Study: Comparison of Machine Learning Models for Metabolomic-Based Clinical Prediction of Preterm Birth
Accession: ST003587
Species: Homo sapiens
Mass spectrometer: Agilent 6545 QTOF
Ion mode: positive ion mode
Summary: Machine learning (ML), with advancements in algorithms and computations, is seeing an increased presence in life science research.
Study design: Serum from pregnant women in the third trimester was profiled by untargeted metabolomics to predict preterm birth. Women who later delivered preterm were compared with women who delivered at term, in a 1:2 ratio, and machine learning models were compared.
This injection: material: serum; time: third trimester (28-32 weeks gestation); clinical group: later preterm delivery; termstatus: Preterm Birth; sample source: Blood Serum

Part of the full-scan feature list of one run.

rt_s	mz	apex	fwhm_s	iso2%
463	279.156	1.4e3	6	-
463	519.293	9.9e2	3	-
463	231.063	9.4e2	3	-
463	68.993	9.3e2	56	-
463	237.146	8.8e2	5	-
464	253.141	9.1e2	4	-
464	383.166	8.3e2	6	-
464	185.154	4.8e2	4	-
464	229.199	5.5e2	11	-
465	333.164	2.2e3	4	-
465	208.133	1.3e3	4	-
465	327.148	9.9e2	4	-
465	164.077	9.5e2	3	-
465	213.128	4.7e2	4	-
465	184.591	2.8e3	4	-
465	180.101	5.1e2	5	-
465	483.254	1.3e3	4	-
466	351.177	3.3e3	3	-
467	279.192	4.7e2	5	-
467	363.213	4.6e2	3	-
467	263.161	2.7e3	8	-
467	316.187	5.5e2	4	-
468	281.172	6.7e2	27	-
468	61.508	4.9e2	80	-
468	261.145	4.6e2	14	-
468	307.150	4.4e2	9	-
469	172.169	1.0e3	4	-
470	349.197	3.3e3	4	-
470	405.187	1.1e3	4	-
470	242.284	1.3e3	3	-
470	139.581	5.0e2	4	-
471	250.114	2.1e3	4	-
471	180.136	1.7e3	4	-
471	109.101	5.4e2	4	-
471	443.262	2.9e3	3	-
471	461.273	2.8e3	3	-
471	253.177	2.2e3	4	-
471	505.237	6.6e2	4	-
471	499.220	6.6e2	3	-
471	293.135	5.8e2	6	-
